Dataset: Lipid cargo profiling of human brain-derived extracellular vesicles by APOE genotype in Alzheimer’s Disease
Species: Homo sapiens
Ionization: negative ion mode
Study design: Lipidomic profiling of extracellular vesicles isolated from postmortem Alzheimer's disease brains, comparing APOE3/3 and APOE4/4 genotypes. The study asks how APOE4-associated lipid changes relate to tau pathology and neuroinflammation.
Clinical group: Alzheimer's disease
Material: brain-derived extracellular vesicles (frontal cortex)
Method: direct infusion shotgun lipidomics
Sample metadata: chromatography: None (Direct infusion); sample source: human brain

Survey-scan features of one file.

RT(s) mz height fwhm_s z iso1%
181 920.947 5.1e4 5 - -
181 703.507 5.0e4 10 - -
181 658.573 5.0e4 6 - -
181 601.461 4.9e4 6 - -
181 845.611 4.8e4 4 - -
181 671.467 4.7e4 4 - -
181 852.507 1.2e5 6 - -
181 792.555 9.4e4 5 - -
181 741.505 7.5e4 6 - -
181 866.521 5.8e4 3 1 87
181 667.945 5.2e4 6 - -
181 668.380 4.4e4 3 - -
181 627.532 4.2e4 4 - -
181 819.553 4.2e4 8 - -
181 954.929 4.0e4 6 - -
181 807.503 3.4e4 4 - -
182 798.564 5.3e4 5 - -
182 744.955 4.0e4 6 - -
182 778.539 3.4e4 4 - -
182 694.957 4.7e4 11 - -
183 617.948 3.7e4 3 - -
183 835.647 3.5e4 5 - -
186 971.944 2.9e4 5 - -
186 862.555 1.5e5 2 - -
186 776.560 1.4e5 5 - -
186 825.580 1.4e5 2 - -
186 670.592 1.4e5 3 - -
186 817.535 1.3e5 3 1 82
186 913.583 1.3e5 3 - -
186 833.519 1.3e5 3 - -
186 696.607 1.2e5 6 - -
186 680.576 1.2e5 14 1 59
186 654.561 1.1e5 2 - -
186 604.516 1.1e5 2 - -
186 767.543 1.1e5 6 - -
186 775.533 1.0e5 3 - -
186 958.923 1.0e5 3 - -
186 943.803 9.8e4 5 - -
186 861.663 9.6e4 2 - -
186 600.533 9.5e4 6 - -
186 752.501 9.4e4 3 - -
186 915.644 9.3e4 2 - -
186 844.536 9.1e4 6 - -
186 826.491 8.6e4 11 - -
186 832.645 8.6e4 3 - -
186 589.498 8.4e4 18 - -
186 810.565 8.3e4 2 - -
186 742.498 8.3e4 3 - -
186 710.623 8.1e4 8 - -
186 627.476 8.0e4 5 - -
186 631.545 7.9e4 3 - -
186 818.629 7.8e4 15 - -
186 740.013 7.1e4 4 - -
186 751.529 6.6e4 3 - -
186 769.503 6.3e4 11 - -
186 660.554 5.7e4 27 - -
186 753.564 5.4e4 6 - -
186 866.659 5.3e4 9 - -
186 804.515 5.2e4 5 - -
186 627.532 5.1e4 5 - -
186 901.628 5.0e4 9 - -
186 558.594 4.9e4 3 - -
186 871.951 4.8e4 9 - -
186 854.936 4.7e4 8 - -
186 812.581 4.5e4 7 - -
186 827.520 4.4e4 4 - -
186 582.284 4.3e4 4 - -
186 845.611 4.3e4 6 - -
187 717.527 9.9e4 5 - -
187 727.493 7.6e4 6 - -
187 843.632 5.5e4 6 - -
187 772.536 5.3e4 10 - -
187 802.960 5.2e4 5 - -
187 647.466 4.4e4 9 - -
187 855.506 3.4e4 8 - -
187 975.836 3.3e4 5 - -
187 707.539 3.2e4 6 - -
187 842.549 3.9e4 5 - -
187 701.996 2.4e4 4 - -
189 671.595 3.7e4 4 - -
189 778.517 9.3e4 8 - -
189 762.507 5.9e4 20 - -
189 632.492 5.7e4 15 - -
189 823.532 5.5e4 4 - -
189 837.584 5.3e4 10 - -
189 774.965 5.1e4 6 - -
189 954.844 4.7e4 9 - -
189 827.494 4.5e4 5 - -
189 860.537 4.5e4 4 - -
189 655.564 4.4e4 5 - -
189 773.554 4.1e4 4 - -
189 593.451 4.1e4 9 - -
189 858.929 4.0e4 4 - -
189 622.373 3.9e4 3 - -
190 850.637 8.9e4 12 - -
190 799.566 4.0e4 5 - -
192 652.480 5.2e4 35 - -
192 920.926 3.8e4 7 - -
192 793.559 5.3e4 5 - -
192 606.890 3.7e4 10 - -
193 866.521 6.3e4 11 - -
193 827.522 3.8e4 4 - -
193 918.671 9.7e4 3 1 70
193 858.626 7.3e4 5 - -
193 836.620 6.8e4 9 - -
193 808.932 6.3e4 12 - -
193 746.511 6.1e4 12 - -
193 930.635 5.9e4 8 - -
193 947.515 5.7e4 5 - -
193 788.977 4.8e4 4 - -
193 660.955 3.9e4 7 - -
193 845.537 3.6e4 4 - -
194 651.477 1.5e5 9 - -
194 900.625 1.4e5 8 1 47
194 739.005 1.3e5 5 1 41
194 901.547 1.2e5 4 1 51
194 874.610 1.2e5 4 1 73
194 873.680 1.2e5 9 - -
194 847.554 1.2e5 5 - -
194 804.539 1.1e5 7 - -
194 659.520 1.1e5 8 - -
194 748.501 1.0e5 5 - -
194 859.535 1.0e5 6 - -
194 934.540 9.9e4 6 - -
194 922.658 9.7e4 8 - -
194 800.508 9.7e4 4 - -
194 782.533 9.2e4 9 - -
194 801.549 9.1e4 5 - -
194 812.509 9.1e4 10 - -
194 599.321 9.0e4 8 - -
194 818.583 8.8e4 6 - -
194 880.499 8.8e4 5 - -
194 821.536 8.6e4 10 - -
194 908.926 8.4e4 10 - -
194 898.510 8.4e4 7 - -
194 850.524 8.3e4 10 - -
194 852.577 8.1e4 6 - -
194 911.567 8.0e4 4 - -
194 795.598 8.0e4 11 - -
194 807.503 7.9e4 7 1 81
194 686.270 7.9e4 19 - -
194 658.239 7.8e4 8 3 77
194 628.563 7.2e4 9 - -
194 564.331 7.2e4 8 - -
194 697.611 6.8e4 14 - -
194 784.510 6.8e4 11 - -
194 643.449 6.6e4 15 - -
194 949.567 6.6e4 4 - -
194 729.564 6.5e4 12 - -
194 900.527 6.3e4 8 - -
194 592.363 6.1e4 15 - -
194 724.530 5.8e4 34 - -
194 819.553 5.8e4 12 - -
194 986.938 5.7e4 7 - -
194 727.475 5.7e4 21 - -
194 788.584 5.6e4 3 - -
194 892.534 5.6e4 5 - -
194 881.521 5.4e4 17 - -
194 778.539 5.4e4 5 - -
194 556.305 5.3e4 12 - -
194 787.856 5.2e4 13 - -
194 834.565 4.9e4 3 - -
194 991.918 4.7e4 6 - -
194 594.342 4.6e4 7 - -
195 622.373 6.1e4 4 - -
195 809.939 5.4e4 3 - -
195 754.942 4.9e4 10 - -
195 714.500 1.2e5 5 2 49
195 902.606 1.1e5 4 - -
195 786.567 9.5e4 10 - -
195 949.531 9.1e4 14 - -
195 711.981 9.0e4 9 - -
195 779.582 8.9e4 6 - -
195 754.539 8.8e4 5 - -
195 814.525 7.8e4 14 - -
195 720.861 7.5e4 21 - -
195 625.945 7.2e4 17 - -
195 626.529 7.0e4 8 - -
195 765.553 6.5e4 9 - -
195 776.438 6.0e4 3 - -
195 954.844 5.7e4 18 - -
195 768.958 5.5e4 17 - -
195 630.208 5.4e4 13 - -
195 723.982 5.3e4 4 - -
195 835.647 5.2e4 7 - -
195 779.521 5.1e4 19 - -
195 661.548 4.9e4 14 - -
195 869.556 4.7e4 4 - -
196 854.502 6.8e4 22 - -
197 601.461 5.8e4 5 - -
197 854.936 4.6e4 10 - -
197 584.952 4.5e4 4 - -
197 799.565 4.2e4 5 - -
197 854.556 3.6e4 4 - -
198 920.925 4.8e4 6 - -
198 781.573 4.1e4 9 - -
198 694.957 4.1e4 12 - -
198 754.517 4.0e4 5 - -
198 753.506 3.9e4 6 - -
198 909.640 3.8e4 5 - -
198 741.472 3.5e4 3 - -
198 824.475 3.4e4 5 - -
198 939.838 4.8e4 8 - -
199 772.536 3.7e4 7 - -
199 655.564 3.5e4 6 - -
199 698.974 3.7e4 4 - -
200 558.594 2.9e4 4 - -
200 714.302 4.1e4 5 - -
200 715.004 3.6e4 2 - -
200 754.553 3.1e4 6 - -
203 794.567 4.8e4 8 - -
203 802.960 3.8e4 8 - -
203 723.480 3.7e4 6 - -
203 819.553 3.5e4 6 - -
203 598.433 3.4e4 6 - -
203 798.531 3.2e4 4 - -
203 606.890 3.7e4 5 - -
204 697.611 3.7e4 4 - -
205 752.536 2.8e4 5 - -
205 828.539 2.3e4 5 - -
206 809.518 1.3e5 4 - -
206 743.488 1.3e5 2 - -
206 792.555 1.2e5 2 - -
206 685.610 1.2e5 6 - -
206 741.505 1.2e5 5 - -
206 795.520 1.1e5 6 - -
206 851.641 1.1e5 3 - -
206 742.498 9.9e4 6 - -
206 727.529 9.4e4 3 - -
206 860.675 9.4e4 5 - -
206 765.529 8.6e4 7 - -
206 904.951 8.2e4 6 - -
206 630.208 7.3e4 5 - -
206 818.490 7.2e4 8 - -
206 860.596 7.0e4 8 - -
206 835.648 7.0e4 11 - -
206 842.548 7.0e4 2 - -
206 823.566 6.8e4 3 - -
206 772.521 6.8e4 8 - -
206 782.568 6.5e4 7 - -
206 698.472 6.3e4 8 - -
206 826.561 6.3e4 5 - -
206 881.521 6.3e4 3 - -
206 986.938 6.2e4 12 - -
206 594.342 6.0e4 5 - -
206 851.659 6.0e4 5 - -
206 900.527 5.9e4 7 - -
206 823.530 5.7e4 7 - -
206 602.530 5.6e4 12 - -
206 754.517 5.5e4 5 - -
206 866.520 5.5e4 7 - -
206 827.563 5.4e4 4 - -
206 729.545 5.3e4 11 - -
206 700.485 5.3e4 8 - -
206 920.946 5.2e4 5 - -
206 949.567 5.0e4 6 - -
206 660.524 4.9e4 10 - -
206 918.545 4.9e4 5 - -
206 807.503 4.8e4 5 - -
206 841.537 4.6e4 5 - -
208 769.519 6.5e4 5 - -
208 833.649 5.4e4 6 - -
208 896.493 4.0e4 3 - -
208 837.624 3.2e4 5 - -
209 701.532 1.2e5 4 - -
209 745.560 9.8e4 6 - -
209 762.509 7.0e4 6 - -
209 920.925 4.4e4 5 - -
209 793.559 4.1e4 12 - -
209 820.517 4.0e4 4 - -
209 848.654 1.4e5 7 - -
209 743.544 1.1e5 4 - -
209 892.535 5.2e4 3 - -
209 641.351 4.9e4 4 - -
209 930.636 4.7e4 9 - -
209 647.467 4.4e4 5 - -
209 781.573 3.9e4 6 - -
209 709.442 3.3e4 6 - -
210 892.647 1.4e5 7 - -
210 894.626 1.0e5 7 - -
210 737.998 7.3e4 3 - -
210 822.538 5.7e4 4 - -
210 855.506 5.3e4 10 - -
210 860.539 5.1e4 4 - -
210 772.536 5.0e4 6 - -
210 778.540 4.8e4 4 - -
210 756.518 3.9e4 3 - -
211 744.954 3.7e4 5 - -
212 802.959 3.4e4 2 - -
213 808.933 4.1e4 3 - -
213 754.942 3.7e4 4 - -
214 827.520 5.7e4 6 - -
214 737.511 4.9e4 6 - -
214 796.600 4.7e4 9 - -
214 851.659 4.7e4 5 - -
214 837.584 4.1e4 4 - -
214 918.545 4.1e4 3 - -
214 920.946 3.9e4 5 - -
214 572.501 3.8e4 4 - -
214 828.539 3.5e4 2 - -
214 566.954 3.5e4 5 - -
214 916.521 3.3e4 4 - -
216 700.485 5.0e4 7 - -
217 729.545 3.7e4 8 - -
217 820.951 3.1e4 5 - -
217 937.943 4.3e4 22 - -
217 871.535 3.8e4 7 - -
217 660.524 2.7e4 3 - -
218 894.626 1.1e5 2 - -
218 699.479 1.0e5 3 - -
218 825.933 9.3e4 6 - -
218 619.918 9.1e4 5 - -
218 703.521 8.0e4 10 - -
218 832.645 8.0e4 16 - -
218 723.480 6.6e4 10 - -
218 820.517 6.0e4 6 - -
218 971.945 6.0e4 13 - -
218 745.523 5.8e4 2 - -
218 725.514 4.9e4 5 - -
218 772.536 4.9e4 4 - -
218 892.535 4.8e4 8 - -
218 643.448 4.8e4 2 - -
218 779.521 4.7e4 5 - -
218 594.342 4.7e4 10 - -
218 774.965 4.3e4 5 - -
218 694.957 4.2e4 7 - -
218 818.490 4.1e4 5 - -
218 756.519 3.9e4 7 - -
220 796.515 7.3e4 2 - -
220 835.648 3.9e4 7 - -
220 558.594 3.6e4 13 - -
221 942.928 1.0e5 13 - -
221 821.536 8.1e4 5 - -
221 698.974 6.4e4 8 - -
221 641.351 6.1e4 6 - -
221 765.554 6.0e4 4 - -
221 804.539 5.9e4 4 - -
221 710.952 5.7e4 12 - -
221 754.516 5.5e4 5 - -
221 658.573 4.6e4 4 - -
221 830.554 4.1e4 4 - -
221 671.596 3.5e4 4 - -
221 608.321 3.4e4 4 - -
222 942.810 1.2e5 9 - -
222 727.475 6.3e4 6 - -
222 854.522 3.8e4 7 - -
223 954.844 4.7e4 11 - -
225 840.534 8.2e4 9 - -
225 564.331 6.8e4 6 - -
225 804.956 5.8e4 17 - -
225 698.472 5.7e4 5 - -
225 827.563 5.6e4 7 - -
225 842.935 1.5e5 2 - -
225 973.840 1.5e5 9 - -
225 619.416 1.4e5 4 - -
225 725.939 1.3e5 5 - -
225 821.632 1.3e5 7 - -
225 862.609 1.2e5 5 1 74
225 835.628 1.2e5 15 - -
225 576.955 1.2e5 4 - -
225 711.479 1.2e5 5 2 100
225 833.519 1.2e5 5 - -
225 780.570 1.1e5 5 - -
225 908.926 1.1e5 4 - -
225 958.922 1.1e5 3 - -
225 771.518 1.1e5 6 - -
225 770.954 1.1e5 4 - -
225 571.498 1.1e5 4 - -
225 597.430 1.1e5 11 - -
225 726.947 1.1e5 3 - -
225 696.608 1.1e5 9 1 68
225 708.438 1.1e5 9 1 45
225 626.952 1.1e5 4 - -
225 580.326 1.0e5 6 - -
225 843.596 1.0e5 4 - -
225 875.930 1.0e5 5 - -
225 626.529 1.0e5 7 - -
225 670.592 1.0e5 13 - -
225 675.942 1.0e5 6 - -
225 754.539 1.0e5 5 - -
225 791.543 9.9e4 10 - -
225 581.435 9.5e4 4 - -
225 776.944 9.5e4 7 - -
225 727.493 9.3e4 9 - -
225 659.521 9.3e4 7 - -
225 925.927 9.1e4 5 - -
225 768.958 9.1e4 4 - -
225 560.591 8.9e4 4 - -
225 836.621 8.3e4 7 - -
225 779.581 8.1e4 9 - -
225 842.628 8.1e4 8 1 66
225 949.530 8.1e4 5 - -
225 700.485 8.0e4 5 - -
225 676.949 8.0e4 6 - -
225 850.524 8.0e4 5 - -
225 812.509 7.8e4 13 - -
225 769.504 7.6e4 7 - -
225 832.551 7.4e4 5 1 65
225 744.520 7.3e4 8 - -
225 858.929 7.0e4 14 - -
